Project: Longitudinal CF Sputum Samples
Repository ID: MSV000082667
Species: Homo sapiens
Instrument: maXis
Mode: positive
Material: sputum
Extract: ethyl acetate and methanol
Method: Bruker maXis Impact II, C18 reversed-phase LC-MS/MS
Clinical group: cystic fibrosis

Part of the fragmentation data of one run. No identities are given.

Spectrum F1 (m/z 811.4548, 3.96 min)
155.0799 ... 30%
229.1560 ... 25%
252.1315 ... 25%
323.2054 ... 18%
351.2004 ... 25%
438.2377 ... 24%
662.3538 ... 16%
680.3586 ... 51%
681.3644 ... 17%
811.4566 ... 100%

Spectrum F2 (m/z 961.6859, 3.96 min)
843.1254 ... 36%
843.3707 ... 65%
843.6229 ... 100%
843.8753 ... 60%
844.1224 ... 32%
844.3710 ... 12%
861.1337 ... 11%
861.3898 ... 14%
872.1357 ... 20%
872.6265 ... 11%

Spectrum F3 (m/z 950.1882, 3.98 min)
473.2390 ... 27%
474.2457 ... 25%
843.1254 ... 36%
843.3741 ... 95%
843.6243 ... 100%
843.8768 ... 83%
844.1259 ... 49%
844.3779 ... 30%
948.4347 ... 13%
950.1805 ... 13%

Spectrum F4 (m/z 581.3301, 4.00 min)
86.0959 ... 13%
120.0827 ... 10%
129.1014 ... 33%
201.1208 ... 17%
229.1533 ... 36%
233.1493 ... 21%
243.1457 ... 12%
547.7816 ... 13%
556.7905 ... 14%
581.3276 ... 100%

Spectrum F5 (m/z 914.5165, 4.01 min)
215.1350 ... 17%
229.1497 ... 13%
668.3348 ... 10%
670.3341 ... 16%
844.3906 ... 11%
861.6323 ... 15%
861.8816 ... 11%
871.8827 ... 10%
912.4929 ... 25%
914.5136 ... 100%

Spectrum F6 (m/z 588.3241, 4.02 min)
120.0789 ... 32%
215.1415 ... 38%
227.1761 ... 33%
229.1185 ... 26%
231.0972 ... 36%
233.1635 ... 100%
261.1596 ... 65%
344.1784 ... 58%
573.3367 ... 33%
588.3182 ... 41%

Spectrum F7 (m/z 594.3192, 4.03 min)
86.0966 ... 23%
201.1230 ... 22%
215.1350 ... 39%
229.1537 ... 21%
262.1183 ... 15%
278.1515 ... 33%
590.9954 ... 25%
591.3560 ... 17%
592.7944 ... 20%
594.3185 ... 100%

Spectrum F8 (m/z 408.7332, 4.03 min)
86.0945 ... 13%
120.0785 ... 32%
121.0871 ... 11%
197.1238 ... 10%
229.1508 ... 12%
239.1364 ... 10%
255.1421 ... 18%
263.1391 ... 100%
369.2378 ... 10%
374.2173 ... 9%

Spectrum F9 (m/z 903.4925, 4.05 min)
302.1650 ... 17%
402.2085 ... 50%
449.2416 ... 30%
585.3056 ... 25%
602.3289 ... 84%
605.2482 ... 18%
703.3733 ... 78%
704.3743 ... 22%
843.8736 ... 16%
903.4941 ... 100%

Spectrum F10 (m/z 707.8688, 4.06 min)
406.1987 ... 32%
413.2383 ... 100%
415.2525 ... 93%
424.2073 ... 28%
576.2997 ... 61%
583.7781 ... 42%
640.3208 ... 46%
649.3268 ... 27%
649.8323 ... 39%
707.8651 ... 96%

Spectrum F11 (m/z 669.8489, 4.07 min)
120.0787 ... 67%
215.1380 ... 38%
229.1488 ... 39%
263.1375 ... 100%
329.1438 ... 47%
539.2482 ... 49%
667.3358 ... 89%
667.3865 ... 38%
667.8365 ... 47%
669.8448 ... 50%

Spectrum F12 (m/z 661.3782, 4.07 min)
101.0691 ... 18%
171.1115 ... 35%
215.1384 ... 63%
216.1412 ... 13%
248.1389 ... 14%
299.1691 ... 100%
300.1734 ... 19%
362.2110 ... 19%
415.2521 ... 17%
446.2374 ... 14%

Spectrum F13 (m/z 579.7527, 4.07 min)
86.0937 ... 14%
219.1460 ... 15%
223.1075 ... 13%
263.1385 ... 37%
299.1940 ... 13%
447.2343 ... 17%
523.2108 ... 24%
576.3574 ... 13%
576.8592 ... 20%
579.7547 ... 100%

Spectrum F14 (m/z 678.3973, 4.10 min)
120.0782 ... 78%
136.0722 ... 72%
227.1738 ... 58%
263.1359 ... 59%
669.6989 ... 57%
675.0967 ... 79%
675.2986 ... 100%
675.3662 ... 51%
675.4956 ... 70%
678.3976 ... 93%

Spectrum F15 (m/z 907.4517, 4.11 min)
226.1186 ... 18%
263.1404 ... 22%
343.1589 ... 42%
434.2040 ... 22%
490.2298 ... 20%
619.2697 ... 27%
620.2742 ... 25%
864.4536 ... 21%
890.4326 ... 32%
907.4563 ... 100%

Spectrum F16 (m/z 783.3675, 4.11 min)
183.1463 ... 32%
211.1438 ... 42%
229.1550 ... 14%
258.1032 ... 15%
343.1958 ... 17%
369.1411 ... 50%
415.2309 ... 100%
466.1942 ... 25%
551.2839 ... 16%
579.2773 ... 25%

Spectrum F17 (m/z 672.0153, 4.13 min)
136.0745 ... 5%
212.1390 ... 8%
263.1391 ... 100%
264.1410 ... 21%
295.1754 ... 6%
323.1684 ... 33%
448.7237 ... 5%
533.3104 ... 10%
585.2979 ... 8%
669.5116 ... 5%

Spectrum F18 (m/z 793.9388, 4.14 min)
159.0912 ... 26%
229.1537 ... 51%
244.1349 ... 38%
529.2971 ... 25%
659.3512 ... 56%
790.4481 ... 40%
791.4114 ... 48%
792.3585 ... 44%
792.3985 ... 54%
793.9384 ... 100%

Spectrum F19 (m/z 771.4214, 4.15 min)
229.1545 ... 48%
230.1152 ... 35%
429.2342 ... 25%
500.2684 ... 93%
544.2665 ... 42%
562.3214 ... 29%
768.4091 ... 36%
768.4582 ... 29%
769.0726 ... 27%
771.4214 ... 100%

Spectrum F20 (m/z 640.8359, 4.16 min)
120.0790 ... 9%
173.1253 ... 11%
229.1530 ... 53%
230.1534 ... 11%
263.1365 ... 100%
264.1429 ... 14%
300.1601 ... 14%
399.2216 ... 20%
480.2168 ... 10%
638.3154 ... 16%

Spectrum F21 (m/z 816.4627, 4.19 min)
272.1758 ... 26%
287.1653 ... 18%
300.1753 ... 18%
315.1680 ... 24%
400.2560 ... 26%
501.2442 ... 24%
568.3198 ... 17%
596.3198 ... 35%
614.3251 ... 31%
816.4603 ... 100%

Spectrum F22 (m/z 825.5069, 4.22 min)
227.1717 ... 10%
231.1007 ... 7%
284.1246 ... 14%
397.1997 ... 9%
397.2773 ... 8%
486.2550 ... 100%
487.2588 ... 18%
599.3323 ... 12%
600.3483 ... 8%
825.5098 ... 51%

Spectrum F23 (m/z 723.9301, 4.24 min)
229.1535 ... 94%
316.1494 ... 100%
317.1510 ... 21%
425.7664 ... 43%
426.2721 ... 17%
429.2322 ... 63%
430.2382 ... 17%
509.8142 ... 51%
510.3224 ... 31%
723.9260 ... 78%

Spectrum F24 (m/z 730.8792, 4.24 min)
202.0825 ... 29%
259.1030 ... 53%
263.1363 ... 22%
372.1876 ... 21%
415.2555 ... 84%
504.2802 ... 25%
562.3225 ... 31%
571.3446 ... 29%
615.3521 ... 33%
730.8735 ... 100%

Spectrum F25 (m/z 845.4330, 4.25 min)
415.2560 ... 33%
562.3151 ... 24%
750.8751 ... 12%
787.9052 ... 14%
842.9329 ... 16%
843.1342 ... 37%
843.3773 ... 75%
843.6227 ... 51%
843.8856 ... 50%
845.4269 ... 100%

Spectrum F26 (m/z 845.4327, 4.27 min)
229.1550 ... 14%
415.2573 ... 21%
808.0093 ... 13%
842.4410 ... 14%
843.1166 ... 49%
843.3719 ... 65%
843.4299 ... 25%
843.6216 ... 100%
843.8702 ... 85%
845.4324 ... 59%

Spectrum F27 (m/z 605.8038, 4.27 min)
120.0790 ... 100%
159.0886 ... 19%
166.0829 ... 18%
167.0903 ... 17%
215.1379 ... 29%
227.0990 ... 24%
249.1237 ... 17%
313.1529 ... 43%
539.2460 ... 38%
591.3601 ... 25%

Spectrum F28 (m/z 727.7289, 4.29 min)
187.1425 ... 100%
188.1508 ... 7%
215.1399 ... 34%
216.1446 ... 5%
229.1546 ... 7%
330.1635 ... 15%
504.2788 ... 5%
539.2517 ... 5%
591.2712 ... 6%
727.7252 ... 43%

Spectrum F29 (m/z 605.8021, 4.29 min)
120.0794 ... 100%
166.0851 ... 33%
199.1812 ... 31%
215.1390 ... 32%
229.1117 ... 21%
229.1513 ... 35%
249.1254 ... 21%
263.1012 ... 22%
313.1526 ... 61%
591.3536 ... 33%

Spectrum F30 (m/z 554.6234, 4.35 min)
120.0796 ... 30%
165.1006 ... 16%
201.1231 ... 20%
202.0818 ... 28%
229.1521 ... 57%
230.0765 ... 60%
230.1561 ... 16%
259.1067 ... 16%
276.1333 ... 100%
343.1568 ... 18%

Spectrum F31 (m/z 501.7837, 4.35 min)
86.0952 ... 32%
159.0911 ... 97%
159.1129 ... 54%
187.1059 ... 26%
187.1416 ... 28%
203.1369 ... 51%
272.1782 ... 31%
297.1609 ... 26%
373.1841 ... 100%
486.2696 ... 26%

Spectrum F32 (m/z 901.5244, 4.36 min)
356.2257 ... 12%
415.2178 ... 41%
416.2174 ... 11%
510.2946 ... 11%
528.3029 ... 61%
641.3835 ... 38%
642.3874 ... 11%
770.4250 ... 33%
771.4274 ... 13%
901.5238 ... 100%

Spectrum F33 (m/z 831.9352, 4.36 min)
215.1371 ... 8%
229.1488 ... 9%
584.8220 ... 11%
600.3160 ... 17%
601.3237 ... 22%
665.3683 ... 10%
800.4337 ... 14%
828.4572 ... 14%
829.4731 ... 14%
831.9331 ... 100%

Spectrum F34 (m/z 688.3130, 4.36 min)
159.0914 ... 49%
240.0971 ... 21%
301.1545 ... 23%
318.1242 ... 40%
318.1788 ... 66%
371.1396 ... 49%
449.2240 ... 29%
529.2231 ... 60%
557.2175 ... 100%
558.2165 ... 43%

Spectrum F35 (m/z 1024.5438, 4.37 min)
415.1779 ... 7%
426.2020 ... 5%
690.2979 ... 6%
831.9183 ... 6%
844.1387 ... 6%
862.0984 ... 6%
993.4059 ... 7%
1003.5544 ... 6%
1020.5610 ... 5%
1024.5421 ... 100%

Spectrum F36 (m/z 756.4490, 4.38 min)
197.1273 ... 36%
229.1462 ... 22%
298.1744 ... 24%
310.2095 ... 52%
397.2396 ... 42%
425.2389 ... 38%
510.3280 ... 23%
556.3320 ... 100%
557.3359 ... 35%
756.4542 ... 21%

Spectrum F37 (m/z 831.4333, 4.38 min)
448.2234 ... 13%
488.2355 ... 12%
566.2791 ... 14%
600.3164 ... 52%
601.3174 ... 17%
729.4169 ... 13%
814.4643 ... 12%
827.9594 ... 20%
829.4691 ... 44%
831.4224 ... 100%

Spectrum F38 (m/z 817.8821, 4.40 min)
101.0720 ... 35%
120.0794 ... 69%
187.1412 ... 100%
557.2104 ... 34%
710.2922 ... 38%
726.2618 ... 36%
786.1085 ... 38%
808.3545 ... 36%
814.3933 ... 34%
817.8776 ... 78%

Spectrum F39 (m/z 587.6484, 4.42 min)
86.0953 ... 52%
120.0777 ... 51%
136.0738 ... 49%
214.1172 ... 78%
229.1522 ... 45%
230.0782 ... 53%
263.1343 ... 49%
276.1364 ... 100%
329.1450 ... 87%
397.2040 ... 51%

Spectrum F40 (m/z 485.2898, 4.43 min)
120.0791 ... 17%
169.0943 ... 12%
169.1317 ... 25%
199.1807 ... 23%
201.1237 ... 11%
215.1028 ... 19%
227.1789 ... 15%
229.1552 ... 100%
230.1571 ... 20%
365.2164 ... 14%

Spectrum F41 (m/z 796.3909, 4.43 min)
213.0867 ... 40%
229.1545 ... 100%
230.1560 ... 10%
344.1227 ... 12%
437.2039 ... 39%
438.2064 ... 13%
492.2396 ... 25%
493.2463 ... 9%
568.2453 ... 24%
572.2739 ... 11%

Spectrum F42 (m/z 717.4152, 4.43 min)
246.0880 ... 61%
263.1388 ... 25%
358.2180 ... 47%
359.1732 ... 41%
472.2586 ... 57%
474.2596 ... 23%
554.2897 ... 23%
571.3265 ... 55%
572.3309 ... 28%
717.4163 ... 100%

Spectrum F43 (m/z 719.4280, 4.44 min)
229.1542 ... 27%
246.0914 ... 34%
359.1743 ... 58%
440.2855 ... 38%
472.2592 ... 66%
571.3259 ... 71%
572.3338 ... 27%
717.4152 ... 51%
717.7536 ... 29%
719.4273 ... 100%

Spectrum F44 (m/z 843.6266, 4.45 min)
229.1550 ... 17%
568.2665 ... 17%
782.3115 ... 19%
796.0647 ... 15%
796.8804 ... 14%
839.4203 ... 13%
839.8762 ... 13%
840.4455 ... 19%
841.4274 ... 25%
843.6196 ... 100%

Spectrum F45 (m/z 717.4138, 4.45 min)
229.1601 ... 34%
246.0883 ... 87%
263.1388 ... 33%
358.2127 ... 25%
359.1689 ... 71%
440.2792 ... 38%
472.2584 ... 84%
473.2593 ... 34%
571.3236 ... 100%
572.3254 ... 51%

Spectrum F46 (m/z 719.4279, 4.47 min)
229.1524 ... 85%
246.0882 ... 63%
358.2159 ... 32%
359.1739 ... 100%
472.2602 ... 78%
571.3246 ... 80%
572.3287 ... 31%
716.4091 ... 29%
717.4239 ... 55%
719.4276 ... 63%

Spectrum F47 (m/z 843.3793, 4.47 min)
229.1550 ... 23%
497.2499 ... 21%
814.1500 ... 21%
817.3903 ... 21%
821.4562 ... 22%
836.8887 ... 21%
839.9749 ... 29%
840.4846 ... 28%
841.4327 ... 36%
843.3808 ... 100%

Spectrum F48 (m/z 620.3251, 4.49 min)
120.0756 ... 43%
207.1102 ... 63%
229.1169 ... 44%
229.1515 ... 54%
302.1466 ... 100%
449.2186 ... 42%
529.8290 ... 42%
561.0797 ... 42%
607.8345 ... 44%
613.8084 ... 39%

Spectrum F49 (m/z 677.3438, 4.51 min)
120.0801 ... 50%
202.0824 ... 50%
247.1477 ... 30%
331.1389 ... 45%
349.1513 ... 100%
350.1568 ... 31%
564.3107 ... 61%
565.3079 ... 29%
675.3017 ... 33%
677.3391 ... 84%

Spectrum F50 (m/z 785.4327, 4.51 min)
186.1249 ... 37%
214.1176 ... 84%
279.1675 ... 23%
313.1823 ... 36%
589.3049 ... 27%
589.8139 ... 29%
645.8405 ... 26%
702.3916 ... 35%
702.8981 ... 29%
785.4298 ... 100%

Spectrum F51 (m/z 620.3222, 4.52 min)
120.0798 ... 16%
207.1122 ... 100%
228.1300 ... 15%
235.1070 ... 64%
236.1150 ... 15%
302.1507 ... 20%
334.1768 ... 25%
503.2704 ... 16%
564.3161 ... 29%
620.3281 ... 36%

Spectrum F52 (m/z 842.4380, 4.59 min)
279.1693 ... 16%
477.2318 ... 22%
576.3004 ... 20%
759.9023 ... 25%
760.4045 ... 20%
839.9401 ... 21%
840.4380 ... 17%
840.4619 ... 20%
840.7737 ... 15%
842.4426 ... 100%

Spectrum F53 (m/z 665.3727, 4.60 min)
173.1267 ... 100%
201.1219 ... 49%
202.1261 ... 13%
260.1933 ... 13%
288.1575 ... 24%
312.1560 ... 12%
428.2848 ... 36%
443.2483 ... 14%
591.3542 ... 29%
592.3541 ... 21%

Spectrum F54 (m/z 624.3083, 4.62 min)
185.1647 ... 11%
213.1589 ... 15%
215.1356 ... 23%
229.1465 ... 10%
247.1093 ... 85%
248.1157 ... 23%
263.1377 ... 13%
602.3146 ... 10%
622.0244 ... 100%
624.3096 ... 17%

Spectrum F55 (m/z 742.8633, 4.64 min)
246.0916 ... 25%
333.1259 ... 20%
417.2426 ... 10%
480.1917 ... 8%
562.2520 ... 7%
564.3121 ... 10%
579.2621 ... 8%
733.8516 ... 8%
734.8562 ... 14%
742.8610 ... 100%

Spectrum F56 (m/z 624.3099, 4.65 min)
185.1651 ... 30%
201.1219 ... 11%
213.1583 ... 9%
215.1351 ... 13%
247.1105 ... 100%
248.1139 ... 21%
249.1078 ... 12%
344.1956 ... 10%
622.0283 ... 67%
624.3027 ... 10%

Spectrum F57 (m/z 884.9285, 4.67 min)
202.0822 ... 9%
229.1524 ... 12%
363.1483 ... 18%
448.2176 ... 13%
562.2593 ... 9%
796.8895 ... 20%
797.3929 ... 15%
832.4048 ... 17%
832.9055 ... 13%
884.9246 ... 100%

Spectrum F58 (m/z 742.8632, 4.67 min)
104.0503 ... 15%
246.0908 ... 32%
263.1391 ... 17%
333.1185 ... 22%
564.3134 ... 27%
677.3288 ... 15%
678.4062 ... 18%
734.8518 ... 13%
740.3837 ... 16%
742.8627 ... 100%

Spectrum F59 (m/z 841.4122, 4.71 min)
276.1170 ... 20%
347.1558 ... 17%
349.1465 ... 14%
448.2135 ... 17%
616.3342 ... 10%
703.8531 ... 13%
704.8549 ... 9%
796.8919 ... 19%
797.3826 ... 10%
841.4084 ... 100%

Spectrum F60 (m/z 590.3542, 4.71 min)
200.1380 ... 30%
201.1222 ... 28%
212.1016 ... 60%
229.1201 ... 52%
325.1830 ... 33%
341.2153 ... 50%
342.2003 ... 100%
343.2025 ... 30%
442.2635 ... 82%
509.2710 ... 33%

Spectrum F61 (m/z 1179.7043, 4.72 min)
385.1734 ... 9%
440.2798 ... 12%
442.2703 ... 13%
720.4175 ... 12%
721.4297 ... 15%
739.4455 ... 64%
740.4362 ... 18%
741.4487 ... 11%
1075.8384 ... 10%
1179.7092 ... 100%

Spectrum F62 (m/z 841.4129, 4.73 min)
187.0703 ... 17%
276.1163 ... 20%
347.1566 ... 17%
349.1482 ... 24%
448.2200 ... 26%
449.2184 ... 8%
703.8585 ... 17%
796.9046 ... 9%
797.3903 ... 20%
841.4080 ... 100%

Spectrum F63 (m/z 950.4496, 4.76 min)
229.1573 ... 15%
307.1368 ... 9%
686.8398 ... 10%
815.3997 ... 9%
832.4501 ... 11%
862.4039 ... 11%
898.4276 ... 9%
898.4700 ... 10%
947.5286 ... 9%
950.4444 ... 100%

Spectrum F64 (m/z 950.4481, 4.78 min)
324.1632 ... 8%
665.3566 ... 7%
680.0259 ... 8%
694.6526 ... 7%
821.7830 ... 7%
862.4085 ... 7%
893.8980 ... 7%
947.5690 ... 6%
948.1732 ... 7%
950.4521 ... 100%

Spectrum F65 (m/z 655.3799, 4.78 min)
229.1538 ... 34%
246.0961 ... 47%
359.1717 ... 92%
442.2603 ... 100%
444.2669 ... 38%
472.2632 ... 65%
509.2711 ... 41%
543.3299 ... 52%
554.2940 ... 36%
571.3315 ... 98%

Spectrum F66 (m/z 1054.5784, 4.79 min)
348.1910 ... 13%
419.2263 ... 12%
518.2898 ... 19%
519.2939 ... 13%
631.3801 ... 37%
760.4260 ... 33%
761.4272 ... 16%
923.4764 ... 34%
924.5103 ... 15%
1054.5769 ... 100%

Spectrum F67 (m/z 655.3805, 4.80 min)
212.1012 ... 30%
325.1841 ... 56%
359.1730 ... 95%
425.2387 ... 24%
442.2655 ... 100%
443.2753 ... 22%
444.2667 ... 25%
458.2430 ... 28%
472.2599 ... 75%
571.3241 ... 89%

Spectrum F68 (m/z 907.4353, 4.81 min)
302.1116 ... 9%
425.2696 ... 16%
682.3568 ... 22%
769.3776 ... 11%
795.4595 ... 11%
863.4157 ... 9%
893.7894 ... 11%
898.4183 ... 10%
905.7660 ... 11%
907.4333 ... 100%

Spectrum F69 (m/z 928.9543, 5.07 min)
345.1974 ... 8%
373.1866 ... 7%
476.2618 ... 7%
564.3134 ... 7%
715.1648 ... 8%
795.0911 ... 7%
921.4398 ... 10%
924.9985 ... 9%
926.5029 ... 12%
928.9540 ... 100%

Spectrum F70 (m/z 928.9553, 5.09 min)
315.1719 ... 9%
373.1898 ... 8%
555.7765 ... 9%
564.3301 ... 8%
743.3628 ... 9%
835.9521 ... 10%
855.9150 ... 8%
923.7242 ... 10%
924.9962 ... 9%
928.9514 ... 100%

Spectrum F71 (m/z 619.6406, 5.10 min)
136.0756 ... 67%
244.0649 ... 48%
288.2121 ... 44%
462.2284 ... 69%
549.9343 ... 57%
550.6431 ... 63%
550.6858 ... 66%
564.3060 ... 100%
565.3290 ... 76%
611.8121 ... 45%

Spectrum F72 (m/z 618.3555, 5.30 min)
101.0679 ... 59%
129.1014 ... 45%
213.1598 ... 65%
231.1711 ... 100%
258.1117 ... 43%
374.2395 ... 49%
415.2309 ... 38%
446.7260 ... 58%
503.2696 ... 43%
504.7467 ... 38%

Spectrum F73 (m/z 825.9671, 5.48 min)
129.1041 ... 22%
306.1472 ... 37%
390.1723 ... 18%
434.2418 ... 41%
547.3298 ... 35%
646.3901 ... 21%
759.4514 ... 16%
759.4986 ... 18%
779.3765 ... 18%
825.9642 ... 100%

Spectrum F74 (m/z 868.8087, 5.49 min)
345.1938 ... 32%
373.1909 ... 100%
374.1967 ... 18%
703.3857 ... 15%
704.3792 ... 20%
705.2997 ... 19%
774.4109 ... 17%
842.4331 ... 19%
851.4785 ... 17%
865.7569 ... 19%

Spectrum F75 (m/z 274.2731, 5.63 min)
88.0744 ... 8%
102.0877 ... 18%
105.0685 ... 8%
106.0853 ... 13%
148.0859 ... 9%
155.0182 ... 12%
204.9468 ... 8%
212.2348 ... 11%
256.2643 ... 21%
274.2746 ... 100%

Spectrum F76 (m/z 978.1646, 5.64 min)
219.1391 ... 11%
230.1134 ... 100%
419.3081 ... 11%
517.2364 ... 12%
646.4006 ... 10%
721.3569 ... 11%
900.4568 ... 12%
926.1154 ... 14%
930.7488 ... 10%
942.2231 ... 10%

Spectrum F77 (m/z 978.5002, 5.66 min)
136.0716 ... 12%
212.1066 ... 10%
217.1548 ... 9%
230.1107 ... 100%
231.1208 ... 8%
645.3199 ... 9%
659.5159 ... 8%
672.3035 ... 8%
976.0081 ... 8%
976.7648 ... 8%

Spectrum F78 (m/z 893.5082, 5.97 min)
86.0973 ... 14%
229.1544 ... 100%
230.1568 ... 17%
578.8154 ... 9%
585.3297 ... 12%
598.3461 ... 8%
640.3682 ... 10%
692.8955 ... 10%
848.9847 ... 9%
868.5174 ... 12%

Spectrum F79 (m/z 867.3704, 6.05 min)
120.0799 ... 10%
243.1303 ... 6%
437.1905 ... 8%
453.1657 ... 100%
454.1708 ... 11%
455.1624 ... 7%
462.2660 ... 5%
603.5194 ... 7%
642.8200 ... 5%
664.4900 ... 5%

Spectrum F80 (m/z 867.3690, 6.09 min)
187.1436 ... 5%
437.1903 ... 7%
447.1385 ... 5%
453.1631 ... 100%
454.1695 ... 27%
455.1692 ... 11%
522.9562 ... 5%
603.5226 ... 6%
774.4635 ... 4%
832.3762 ... 5%

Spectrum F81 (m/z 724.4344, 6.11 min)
136.0793 ... 10%
237.1196 ... 7%
255.1441 ... 8%
298.0948 ... 9%
307.1543 ... 10%
312.1974 ... 9%
437.1933 ... 100%
438.1960 ... 20%
594.6755 ... 11%
691.8885 ... 10%

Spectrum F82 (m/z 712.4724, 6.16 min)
126.0231 ... 6%
130.1139 ... 7%
215.1379 ... 17%
280.2618 ... 100%
281.2688 ... 17%
284.1281 ... 7%
393.6621 ... 6%
437.1952 ... 24%
693.8002 ... 7%
709.3152 ... 7%

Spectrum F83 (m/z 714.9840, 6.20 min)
178.0563 ... 6%
184.0724 ... 6%
243.1346 ... 6%
538.2902 ... 6%
544.2911 ... 6%
589.3278 ... 6%
647.3538 ... 7%
688.0488 ... 6%
709.9775 ... 6%
714.9838 ... 100%

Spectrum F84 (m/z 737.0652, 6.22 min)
136.0743 ... 55%
243.1108 ... 60%
249.1600 ... 87%
277.1523 ... 100%
332.1507 ... 42%
386.1745 ... 38%
419.2260 ... 54%
518.2979 ... 48%
556.2826 ... 40%
725.8983 ... 45%

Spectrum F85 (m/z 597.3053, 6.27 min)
120.0814 ... 11%
129.1041 ... 10%
138.1064 ... 11%
191.0795 ... 11%
261.0338 ... 13%
311.0735 ... 11%
327.1906 ... 9%
337.2711 ... 100%
536.3440 ... 15%
594.7419 ... 12%

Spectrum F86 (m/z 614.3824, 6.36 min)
168.0655 ... 28%
187.0702 ... 27%
204.0842 ... 46%
264.2692 ... 53%
337.1179 ... 28%
337.2718 ... 100%
339.1276 ... 27%
366.1374 ... 60%
503.5010 ... 34%
520.5096 ... 47%

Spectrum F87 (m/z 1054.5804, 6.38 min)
358.1724 ... 100%
359.1740 ... 25%
471.2556 ... 12%
472.2589 ... 11%
851.2635 ... 10%
861.1413 ... 12%
943.1193 ... 8%
1033.2451 ... 8%
1053.0294 ... 9%
1054.5764 ... 36%

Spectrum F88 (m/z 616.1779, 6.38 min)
138.0536 ... 50%
165.1710 ... 9%
264.2687 ... 29%
337.2715 ... 13%
338.2716 ... 12%
350.1848 ... 10%
520.5056 ... 10%
557.1633 ... 28%
558.1605 ... 22%
616.1735 ... 100%

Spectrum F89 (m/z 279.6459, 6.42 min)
104.1051 ... 49%
124.9997 ... 62%
168.0437 ... 14%
172.9513 ... 31%
181.0210 ... 18%
184.0721 ... 100%
190.9652 ... 21%
216.9801 ... 30%
240.1003 ... 33%
241.1061 ... 15%

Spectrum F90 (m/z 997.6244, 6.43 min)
184.0722 ... 34%
337.2768 ... 4%
361.2704 ... 4%
500.2843 ... 3%
502.3291 ... 3%
520.3386 ... 100%
521.3405 ... 25%
522.3472 ... 9%
524.2799 ... 3%
543.3330 ... 3%

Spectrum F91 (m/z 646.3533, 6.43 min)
84.0796 ... 9%
155.0689 ... 8%
162.0747 ... 68%
184.0706 ... 8%
240.1256 ... 8%
313.2750 ... 100%
314.2738 ... 13%
338.2033 ... 13%
555.2573 ... 8%
596.3117 ... 10%

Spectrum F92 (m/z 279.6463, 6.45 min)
86.0947 ... 26%
104.1085 ... 54%
107.0866 ... 19%
124.9991 ... 60%
136.9283 ... 27%
181.0279 ... 18%
184.0730 ... 100%
216.9804 ... 29%
228.9798 ... 21%
240.0982 ... 61%

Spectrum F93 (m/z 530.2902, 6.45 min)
104.1039 ... 26%
184.0725 ... 100%
337.2843 ... 18%
361.2769 ... 21%
386.2764 ... 55%
387.2882 ... 27%
479.1821 ... 49%
483.2346 ... 18%
497.2009 ... 74%
520.3348 ... 30%

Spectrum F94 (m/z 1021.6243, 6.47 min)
184.0724 ... 42%
185.0716 ... 7%
361.2750 ... 7%
502.2877 ... 5%
520.3383 ... 100%
521.3452 ... 37%
522.3458 ... 8%
524.2709 ... 12%
543.3231 ... 6%
544.3339 ... 10%

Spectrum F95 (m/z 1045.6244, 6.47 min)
184.0712 ... 35%
483.2470 ... 6%
520.3315 ... 13%
521.3431 ... 7%
524.2701 ... 5%
542.3199 ... 32%
543.3287 ... 15%
544.3394 ... 100%
545.3470 ... 37%
566.3182 ... 14%

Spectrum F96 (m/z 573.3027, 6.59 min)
117.0733 ... 9%
155.0095 ... 15%
167.9814 ... 9%
184.0770 ... 34%
239.2389 ... 13%
282.2766 ... 30%
313.2738 ... 100%
314.2783 ... 16%
335.0757 ... 10%
387.2906 ... 17%

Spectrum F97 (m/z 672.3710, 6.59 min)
138.0512 ... 6%
162.0733 ... 9%
184.0722 ... 100%
240.1333 ... 8%
265.1541 ... 7%
282.2780 ... 19%
339.2874 ... 22%
340.2954 ... 16%
442.1237 ... 7%
616.1867 ... 9%

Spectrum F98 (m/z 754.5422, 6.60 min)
260.1942 ... 10%
268.2281 ... 7%
282.2817 ... 5%
313.2709 ... 38%
314.2714 ... 8%
382.2692 ... 40%
383.2697 ... 9%
467.3617 ... 6%
495.3556 ... 14%
754.5430 ... 100%

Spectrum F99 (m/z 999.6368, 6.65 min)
184.0726 ... 55%
185.1073 ... 3%
186.0803 ... 3%
313.2691 ... 3%
496.3366 ... 100%
497.3458 ... 29%
498.3460 ... 4%
518.3185 ... 16%
519.3208 ... 4%
544.3364 ... 3%

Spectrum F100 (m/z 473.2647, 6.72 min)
120.9675 ... 3%
195.0046 ... 2%
308.9441 ... 4%
313.2703 ... 25%
415.2188 ... 16%
433.2327 ... 100%
434.2323 ... 7%
449.1935 ... 4%
458.2546 ... 3%
467.2090 ... 9%

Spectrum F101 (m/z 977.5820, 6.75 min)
104.1068 ... 4%
313.2711 ... 5%
339.2874 ... 5%
436.2792 ... 5%
454.2923 ... 22%
455.2950 ... 6%
496.3380 ... 100%
497.3401 ... 25%
498.3440 ... 6%
518.3162 ... 6%

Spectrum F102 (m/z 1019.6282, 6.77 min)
104.1060 ... 5%
184.0735 ... 12%
496.3385 ... 100%
497.3423 ... 33%
498.3416 ... 3%
518.3245 ... 6%
519.3298 ... 3%
522.3514 ... 7%
523.3624 ... 3%
1017.6815 ... 7%

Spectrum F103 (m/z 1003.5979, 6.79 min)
184.0730 ... 45%
339.2896 ... 58%
340.2916 ... 14%
480.3064 ... 27%
481.3097 ... 5%
496.3334 ... 3%
522.3538 ... 100%
523.3580 ... 29%
524.2682 ... 3%
524.3630 ... 5%

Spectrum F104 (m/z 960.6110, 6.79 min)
339.2883 ... 100%
340.2919 ... 24%
341.2992 ... 2%
480.3068 ... 33%
481.3105 ... 10%

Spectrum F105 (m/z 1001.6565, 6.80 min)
184.0729 ... 39%
339.2882 ... 12%
340.2885 ... 2%
480.3087 ... 5%
522.3545 ... 100%
523.3568 ... 30%
524.3597 ... 5%
544.3345 ... 2%

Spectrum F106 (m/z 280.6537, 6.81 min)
104.1077 ... 13%
124.9994 ... 28%
136.9314 ... 14%
162.9429 ... 12%
181.0258 ... 21%
184.0715 ... 100%
190.9615 ... 37%
216.9778 ... 26%
228.9772 ... 19%
240.1042 ... 28%

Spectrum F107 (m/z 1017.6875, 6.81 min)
184.0726 ... 46%
185.0740 ... 6%
496.3399 ... 87%
497.3426 ... 27%
498.3465 ... 6%
522.3548 ... 100%
523.3598 ... 26%
544.3356 ... 6%
545.3427 ... 8%
1017.6884 ... 60%

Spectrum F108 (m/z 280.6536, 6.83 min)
104.1065 ... 22%
125.0021 ... 62%
136.9299 ... 47%
181.0254 ... 21%
184.0721 ... 100%
190.9588 ... 42%
210.9617 ... 17%
216.9800 ... 34%
228.9753 ... 48%
240.0981 ... 100%

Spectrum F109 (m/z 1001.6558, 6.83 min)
184.0722 ... 37%
185.0752 ... 2%
339.2885 ... 8%
462.2963 ... 3%
480.3107 ... 6%
522.3533 ... 100%
523.3572 ... 26%
524.3558 ... 6%
544.3364 ... 5%

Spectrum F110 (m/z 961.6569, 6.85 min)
184.0714 ... 14%
339.2873 ... 38%
340.2910 ... 9%
462.2948 ... 23%
463.2988 ... 6%
480.3074 ... 100%
481.3100 ... 31%
482.3066 ... 6%
522.3527 ... 29%
523.3553 ... 7%

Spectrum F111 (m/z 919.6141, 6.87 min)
339.2885 ... 57%
340.2897 ... 12%
438.2964 ... 25%
440.3110 ... 48%
441.3166 ... 14%
462.2993 ... 20%
480.3080 ... 100%
481.3127 ... 34%
482.3593 ... 56%
483.3667 ... 16%

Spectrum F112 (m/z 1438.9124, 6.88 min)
480.3034 ... 100%
481.3134 ... 21%
482.3609 ... 99%
483.3640 ... 22%
522.3540 ... 33%
523.3449 ... 11%
524.3531 ... 7%
959.6055 ... 35%
960.6116 ... 16%
961.6530 ... 6%

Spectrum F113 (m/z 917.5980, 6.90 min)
104.1045 ... 4%
339.2883 ... 37%
340.2914 ... 7%
438.2966 ... 46%
439.3004 ... 10%
462.2950 ... 16%
480.3064 ... 90%
481.3102 ... 21%
482.3593 ... 100%
483.3629 ... 21%

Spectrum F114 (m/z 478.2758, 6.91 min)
104.1054 ... 17%
155.0101 ... 2%
184.0724 ... 9%
216.0616 ... 3%
265.2488 ... 3%
308.2948 ... 9%
337.2752 ... 2%
339.2881 ... 100%
340.2921 ... 16%
419.2549 ... 2%

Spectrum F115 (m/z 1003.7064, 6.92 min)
104.1057 ... 8%
184.0716 ... 6%
480.3441 ... 17%
482.3593 ... 60%
483.3635 ... 15%
522.3540 ... 100%
523.3571 ... 23%
524.3649 ... 4%
1001.6885 ... 7%
1003.7048 ... 26%

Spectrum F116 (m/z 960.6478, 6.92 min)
104.1066 ... 3%
184.0720 ... 5%
339.2888 ... 4%
438.2948 ... 8%
439.2996 ... 2%
480.3391 ... 8%
482.3590 ... 14%
522.3536 ... 100%
523.3561 ... 31%
524.3593 ... 4%

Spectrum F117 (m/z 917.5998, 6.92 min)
339.2896 ... 24%
340.2899 ... 10%
438.2968 ... 35%
462.2965 ... 10%
480.3111 ... 66%
480.3390 ... 74%
481.3089 ... 22%
481.3441 ... 26%
482.3584 ... 100%
483.3612 ... 20%

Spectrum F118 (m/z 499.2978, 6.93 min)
104.1052 ... 74%
164.0082 ... 18%
184.0739 ... 100%
266.2837 ... 18%
313.2734 ... 95%
443.2506 ... 90%
459.2423 ... 25%
475.2051 ... 19%
496.3413 ... 49%
499.2990 ... 20%
